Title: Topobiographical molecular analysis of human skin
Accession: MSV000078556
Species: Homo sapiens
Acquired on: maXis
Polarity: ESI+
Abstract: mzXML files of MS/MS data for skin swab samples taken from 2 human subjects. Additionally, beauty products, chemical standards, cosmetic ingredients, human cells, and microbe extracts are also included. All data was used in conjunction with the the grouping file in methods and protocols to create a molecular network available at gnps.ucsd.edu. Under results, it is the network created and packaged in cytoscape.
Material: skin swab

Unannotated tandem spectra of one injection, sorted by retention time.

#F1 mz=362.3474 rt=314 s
105.032, 420
163.075, 1000
164.080, 301
183.132, 154
198.111, 147
282.091, 182
309.304, 182
326.305, 245
344.317, 902
345.323, 182

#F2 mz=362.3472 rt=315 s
105.033, 452
106.036, 106
163.076, 1000
164.078, 375
227.130, 135
249.191, 130
308.297, 178
326.306, 236
344.314, 481
345.317, 539

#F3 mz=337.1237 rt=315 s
153.090, 202
237.150, 210
276.188, 168
335.219, 1000

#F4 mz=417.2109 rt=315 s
107.083, 392
119.085, 1000
120.088, 361
135.014, 278
135.078, 216
147.115, 206
177.091, 495
179.100, 247
379.205, 227
399.287, 216

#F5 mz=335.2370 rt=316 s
113.097, 913
145.101, 957
149.065, 696
150.063, 826
158.930, 826
185.093, 826
219.054, 1000
234.945, 826
286.085, 957

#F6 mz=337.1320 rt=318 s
109.068, 690
119.084, 828
125.065, 1000
141.056, 759
149.058, 793
158.091, 793
177.131, 724
210.127, 690
310.126, 862
335.219, 966

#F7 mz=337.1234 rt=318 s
105.034, 120
137.054, 147
148.117, 115
212.083, 126
229.142, 131
237.080, 131
263.136, 120
295.186, 126
335.122, 268
335.221, 1000

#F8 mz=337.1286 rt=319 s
209.117, 390
223.091, 297
253.117, 328
261.048, 297
335.182, 312
335.222, 1000
335.344, 344

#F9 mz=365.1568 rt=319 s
123.043, 793
134.093, 1000
147.117, 897
189.110, 724
212.069, 724
241.039, 758
244.120, 724
263.188, 690
279.153, 758
363.301, 758

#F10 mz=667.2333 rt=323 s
149.060, 55
278.217, 38
353.079, 1000
354.083, 250
355.076, 190
356.654, 38
369.193, 37
461.468, 37
483.218, 38
520.249, 40

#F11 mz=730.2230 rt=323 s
105.032, 343
149.060, 534
179.001, 153
215.028, 119
337.105, 116
413.272, 142
416.062, 597
417.067, 265
434.075, 1000
435.081, 440

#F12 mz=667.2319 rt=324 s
107.048, 50
241.144, 79
353.079, 1000
354.081, 307
355.075, 163
356.087, 75
509.239, 52
510.232, 50
512.714, 50
665.422, 73

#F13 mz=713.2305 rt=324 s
160.989, 158
179.000, 206
197.013, 217
227.011, 130
249.050, 142
267.054, 166
337.102, 182
399.074, 1000
400.083, 194
417.081, 462

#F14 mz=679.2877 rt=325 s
105.069, 67
177.083, 67
198.192, 70
230.909, 79
237.138, 73
337.103, 470
338.107, 264
365.135, 1000
366.138, 388
413.737, 76

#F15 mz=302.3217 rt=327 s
165.087, 78
209.192, 85
251.194, 75
265.146, 82
266.287, 132
267.286, 78
282.279, 110
284.295, 1000
285.294, 295
286.285, 96

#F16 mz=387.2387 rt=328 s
135.080, 106
147.080, 139
173.094, 152
174.101, 62
191.106, 1000
192.110, 104
227.121, 51
237.148, 342
239.151, 54
323.169, 58

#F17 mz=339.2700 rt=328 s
97.970, 30
122.075, 30
213.090, 31
230.107, 31
235.091, 31
273.114, 33
317.147, 30
337.104, 1000

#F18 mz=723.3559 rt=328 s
143.087, 104
172.103, 65
285.186, 83
337.106, 1000
338.108, 260
339.244, 196
345.211, 88
409.202, 124
645.329, 65
717.914, 55

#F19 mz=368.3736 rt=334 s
93.074, 228
120.099, 236
127.110, 301
179.113, 268
225.077, 203
233.226, 195
243.174, 179
280.067, 203
366.139, 1000
366.261, 203

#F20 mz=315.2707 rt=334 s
105.032, 125
106.040, 125
111.112, 71
149.060, 1000
150.061, 85
153.124, 85
161.020, 75
219.168, 78
279.227, 132
296.305, 98

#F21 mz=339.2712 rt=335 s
95.083, 76
183.140, 83
212.087, 76
243.096, 76
303.194, 86
321.210, 72
323.209, 72
337.104, 1000
337.149, 79
337.235, 176

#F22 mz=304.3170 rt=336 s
91.054, 547
105.067, 377
119.088, 377
153.087, 471
212.237, 868
225.041, 396
249.181, 453
267.195, 434
285.294, 396
289.177, 1000

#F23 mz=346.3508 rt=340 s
119.049, 242
163.074, 442
218.095, 253
257.169, 274
296.160, 253
310.307, 400
328.085, 274
328.320, 1000
336.686, 284
344.362, 411

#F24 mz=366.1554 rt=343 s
130.058, 847
147.117, 884
184.874, 731
188.998, 884
213.101, 1000
225.960, 731
228.180, 731
233.153, 731
259.089, 769
272.103, 961

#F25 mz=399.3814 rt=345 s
209.116, 55
296.295, 1000
297.296, 275

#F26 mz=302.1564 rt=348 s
91.056, 31
105.033, 194
113.065, 58
163.076, 1000
164.079, 199
165.077, 52

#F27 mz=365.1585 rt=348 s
117.038, 282
137.096, 282
243.104, 465
263.050, 310
277.104, 310
287.152, 296
307.095, 1000
309.108, 310
327.192, 310
343.671, 338

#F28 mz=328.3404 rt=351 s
107.978, 103
109.102, 103
149.056, 222
250.255, 98
280.308, 231
281.300, 167
285.280, 547
285.309, 103
310.310, 1000
311.316, 543

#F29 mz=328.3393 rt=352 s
149.060, 107
224.910, 45
280.298, 139
285.279, 288
286.284, 70
292.298, 68
310.310, 1000
310.382, 51
311.223, 75
311.313, 239

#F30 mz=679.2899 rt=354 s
272.162, 44
315.189, 39
335.163, 39
337.105, 1000
337.193, 39
338.108, 274
365.135, 687
366.141, 138
367.139, 44
385.266, 45

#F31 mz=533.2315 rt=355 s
105.032, 88
155.096, 37
163.075, 81
342.079, 50
362.128, 1000
363.128, 107
364.125, 60
503.135, 202
504.144, 48
521.152, 56

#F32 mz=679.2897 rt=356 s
163.074, 76
275.201, 78
318.177, 54
337.104, 1000
338.109, 196
364.784, 73
365.134, 748
366.136, 159
415.262, 59
435.223, 73

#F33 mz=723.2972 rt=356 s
127.107, 67
337.101, 88
365.148, 70
381.110, 1000
382.110, 256
383.113, 73
385.267, 530
408.195, 70
689.426, 76
721.456, 73

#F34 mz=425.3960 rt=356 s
105.036, 69
109.101, 72
110.071, 79
111.064, 69
133.105, 85
182.113, 91
239.160, 69
322.309, 1000
323.311, 412
365.132, 101

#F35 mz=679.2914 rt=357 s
160.994, 56
191.015, 54
215.149, 54
337.104, 1000
338.073, 47
338.107, 258
339.118, 52
365.137, 486
366.142, 135
511.396, 52

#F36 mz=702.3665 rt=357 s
98.047, 39
105.032, 44
163.074, 303
164.077, 59
196.096, 48
343.153, 157
344.159, 45
365.135, 1000
366.136, 44
439.885, 44

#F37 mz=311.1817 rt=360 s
91.056, 76
118.078, 132
127.074, 70
135.044, 1000
136.045, 124
137.047, 70
161.096, 437
162.097, 177
275.195, 68
294.165, 68

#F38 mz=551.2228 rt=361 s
105.034, 270
149.060, 1000
150.062, 81
163.078, 53
193.087, 448
194.090, 79
341.106, 83
351.142, 64
384.707, 59
527.986, 76

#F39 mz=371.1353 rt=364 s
105.033, 552
163.076, 1000
164.079, 137
181.019, 96
214.991, 93
252.027, 79
263.000, 104
359.033, 107
369.141, 82
369.350, 139

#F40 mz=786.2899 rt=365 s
105.033, 265
163.076, 261
197.010, 137
215.023, 150
322.067, 162
340.068, 158
344.161, 171
444.093, 795
462.105, 1000
463.110, 265

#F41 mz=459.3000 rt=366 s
107.049, 88
135.080, 117
163.076, 174
173.096, 101
191.106, 1000
192.109, 130
309.204, 151
310.050, 102
323.162, 159
338.040, 63

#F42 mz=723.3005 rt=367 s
362.990, 30
365.137, 105
366.134, 30
379.151, 75
381.110, 1000
382.113, 231
382.235, 41
383.113, 165

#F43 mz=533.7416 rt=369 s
105.033, 140
163.074, 151
362.129, 1000
363.129, 226
365.146, 80
381.108, 114
399.109, 149
503.140, 220
504.129, 82
521.150, 123

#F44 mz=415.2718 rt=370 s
107.048, 102
135.077, 133
149.092, 98
173.098, 156
174.112, 109
191.107, 1000
192.104, 164
265.182, 402
329.202, 160
413.316, 113

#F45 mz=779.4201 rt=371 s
121.097, 91
159.118, 99
225.047, 87
309.098, 95
337.113, 91
365.136, 1000
365.181, 99
366.138, 343
437.290, 141
545.300, 91

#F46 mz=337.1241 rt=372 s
190.054, 198
199.131, 171
268.198, 225
295.167, 423
335.124, 1000
335.206, 180

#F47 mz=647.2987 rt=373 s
335.126, 1000
336.127, 167
337.104, 311
338.112, 63
339.110, 35

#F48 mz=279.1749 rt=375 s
105.069, 47
121.026, 132
127.076, 50
137.096, 45
149.023, 1000
150.025, 250
167.034, 60
223.089, 73
263.239, 69
277.210, 71

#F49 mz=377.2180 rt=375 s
98.057, 72
133.103, 76
177.134, 87
256.118, 83
263.072, 76
289.177, 94
293.177, 76
297.239, 1000
298.245, 106
316.167, 113

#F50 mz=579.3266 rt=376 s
110.986, 69
139.051, 66
142.056, 58
245.084, 61
248.044, 58
301.141, 1000
302.146, 248
320.199, 58
337.199, 162
561.331, 61

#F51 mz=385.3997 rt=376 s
97.970, 62
143.947, 68
147.081, 62
160.120, 65
207.135, 84
209.201, 68
293.160, 81
324.326, 1000
325.330, 239
368.183, 62

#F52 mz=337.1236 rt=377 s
105.032, 914
106.074, 1000
109.097, 826
190.998, 870
191.028, 826
298.007, 826
309.139, 652
318.270, 914
335.122, 826
335.206, 826

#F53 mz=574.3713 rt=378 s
149.023, 1000
150.024, 130
205.086, 888
206.093, 152
279.159, 976
280.162, 257
295.221, 224
297.243, 147
301.141, 747
557.336, 110

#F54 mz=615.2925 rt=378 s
171.110, 63
227.201, 142
301.145, 77
335.121, 96
337.104, 1000
338.108, 217
409.136, 63
437.209, 111
595.392, 80
597.423, 94

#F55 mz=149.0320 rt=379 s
105.034, 487
121.028, 1000
133.057, 276

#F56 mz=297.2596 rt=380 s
109.101, 289
123.117, 211
136.120, 131
169.122, 1000
239.236, 174
257.247, 387
275.251, 190
277.221, 141
279.231, 345
295.225, 143

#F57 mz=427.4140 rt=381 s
130.079, 30
165.107, 30
239.137, 30
324.326, 1000
325.329, 239
326.330, 60
338.304, 31
402.682, 31

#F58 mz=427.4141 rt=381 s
324.325, 1000
325.329, 308
326.332, 40

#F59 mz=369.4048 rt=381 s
92.060, 265
121.103, 253
157.098, 241
161.126, 253
183.132, 253
266.070, 265
279.230, 277
324.327, 927
345.211, 1000
367.142, 506

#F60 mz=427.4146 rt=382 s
227.178, 32
324.326, 1000
325.329, 360
373.313, 32
